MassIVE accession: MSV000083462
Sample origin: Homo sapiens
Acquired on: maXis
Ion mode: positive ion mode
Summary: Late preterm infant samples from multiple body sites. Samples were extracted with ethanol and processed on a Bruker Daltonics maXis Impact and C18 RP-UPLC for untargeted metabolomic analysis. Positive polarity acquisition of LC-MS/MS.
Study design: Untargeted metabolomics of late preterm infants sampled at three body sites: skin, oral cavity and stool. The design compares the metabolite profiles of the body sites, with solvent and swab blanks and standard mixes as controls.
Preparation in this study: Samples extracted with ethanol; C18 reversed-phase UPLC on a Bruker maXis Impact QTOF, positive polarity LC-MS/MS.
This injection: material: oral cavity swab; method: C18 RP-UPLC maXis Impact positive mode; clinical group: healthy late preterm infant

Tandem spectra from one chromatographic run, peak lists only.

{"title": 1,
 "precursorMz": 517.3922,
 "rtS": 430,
 "mz": [517.3972, 133.0932, 89.0643, 177.1227, 515.3881, 515.3480, 144.0858, 449.1958, 245.1505, 277.1091, 333.2077, 85.1045, 247.2182, 135.0882],
 "int": [100.0, 6.4, 5.1, 4.1, 3.8, 3.6, 2.0, 1.9, 1.4, 1.2, 1.2, 1.1, 1.1, 1.0]}

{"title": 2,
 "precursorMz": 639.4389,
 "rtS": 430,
 "mz": [639.4380, 133.0928, 177.1192, 89.0653, 636.4052, 637.4321, 121.0724, 261.2344, 341.2855, 636.9060, 166.0992, 443.3746, 144.0834, 451.2513],
 "int": [100.0, 13.5, 7.9, 7.8, 3.8, 2.8, 2.8, 2.3, 2.3, 2.2, 2.2, 2.1, 2.0, 2.0]}

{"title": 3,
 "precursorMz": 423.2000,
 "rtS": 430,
 "mz": [423.2007, 301.1569, 420.3023, 371.2322, 421.3073, 302.1609, 353.2171, 181.0000, 163.0837, 89.0651, 153.0041, 277.1111, 207.0523, 372.2350],
 "int": [100.0, 40.0, 23.4, 12.5, 4.9, 4.6, 4.3, 2.9, 2.6, 2.3, 2.0, 2.0, 1.8, 1.8]}

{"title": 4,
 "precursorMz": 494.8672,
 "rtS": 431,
 "mz": [133.0929, 89.0643, 241.2290, 177.1222, 144.0828, 493.3338, 277.1090, 207.0665, 289.1783, 251.0920, 493.2638, 102.0728, 71.0897, 481.2863],
 "int": [100.0, 69.7, 65.0, 43.8, 20.2, 18.2, 16.9, 16.6, 15.7, 15.4, 15.4, 14.8, 13.2, 11.5]}

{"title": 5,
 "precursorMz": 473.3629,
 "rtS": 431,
 "mz": [473.3698, 133.0923, 89.0648, 177.1202, 450.3104, 251.0915, 471.3536, 471.3170, 221.0572, 85.1067, 144.0836, 251.0736, 277.1120, 102.0739],
 "int": [100.0, 10.9, 10.6, 4.2, 3.8, 3.0, 2.9, 2.8, 2.7, 2.6, 2.6, 2.2, 2.1, 2.0]}

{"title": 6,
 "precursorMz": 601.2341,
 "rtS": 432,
 "mz": [601.2337, 381.1135, 233.0896, 479.1910, 382.1171, 133.0923, 89.0645, 234.0940, 480.1974, 365.1540, 599.3882, 177.1208, 261.1234, 163.0831],
 "int": [100.0, 29.7, 24.1, 7.6, 5.3, 4.8, 3.5, 2.4, 2.2, 2.1, 2.0, 1.9, 1.8, 1.1]}

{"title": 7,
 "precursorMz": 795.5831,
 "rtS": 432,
 "mz": [795.5832, 793.5634, 133.0925, 89.0649, 792.6352, 177.1224],
 "int": [100.0, 2.7, 1.4, 0.8, 0.8, 0.6]}

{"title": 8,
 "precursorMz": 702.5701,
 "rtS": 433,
 "mz": [133.0928, 177.1216, 702.5707, 89.0647, 685.5421, 221.1490, 365.1561, 85.1055, 686.5477, 117.0968, 503.3306, 315.3050, 134.0966, 113.1390],
 "int": [100.0, 55.1, 51.4, 47.2, 27.8, 15.8, 11.8, 9.9, 8.9, 8.9, 8.8, 8.5, 7.7, 7.3]}

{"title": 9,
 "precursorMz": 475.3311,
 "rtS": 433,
 "mz": [475.3309, 473.3690, 472.3225, 472.8237, 473.3271, 89.0648, 133.0920, 177.1212, 144.0843, 251.0932, 277.1090, 450.8086, 472.2611, 102.0729],
 "int": [100.0, 53.1, 37.4, 28.6, 13.7, 13.2, 9.3, 5.7, 4.0, 3.7, 3.3, 2.8, 2.3, 2.2]}

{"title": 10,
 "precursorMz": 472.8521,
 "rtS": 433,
 "mz": [133.0934, 89.0642, 177.1220, 450.3059, 289.1766, 251.0936, 471.3152, 371.2290, 221.0561, 277.1079, 144.0845, 321.1392, 470.3613, 85.1040],
 "int": [100.0, 94.9, 28.8, 27.7, 25.9, 21.9, 19.6, 17.5, 16.8, 14.8, 14.1, 12.2, 11.2, 10.7]}

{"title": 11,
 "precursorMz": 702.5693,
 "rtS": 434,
 "mz": [133.0926, 177.1208, 89.0644, 702.5700, 685.5413, 85.1055, 221.1489, 315.3050, 686.5469, 365.1533, 113.1376, 503.3305, 265.1796, 99.1224],
 "int": [100.0, 58.7, 47.1, 46.9, 26.8, 12.8, 11.4, 11.4, 9.6, 9.3, 8.0, 7.8, 6.3, 5.9]}

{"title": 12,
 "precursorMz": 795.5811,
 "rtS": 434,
 "mz": [795.5816, 133.0920, 793.5673, 89.0650, 792.6337, 177.1208],
 "int": [100.0, 1.2, 1.1, 0.6, 0.6, 0.5]}
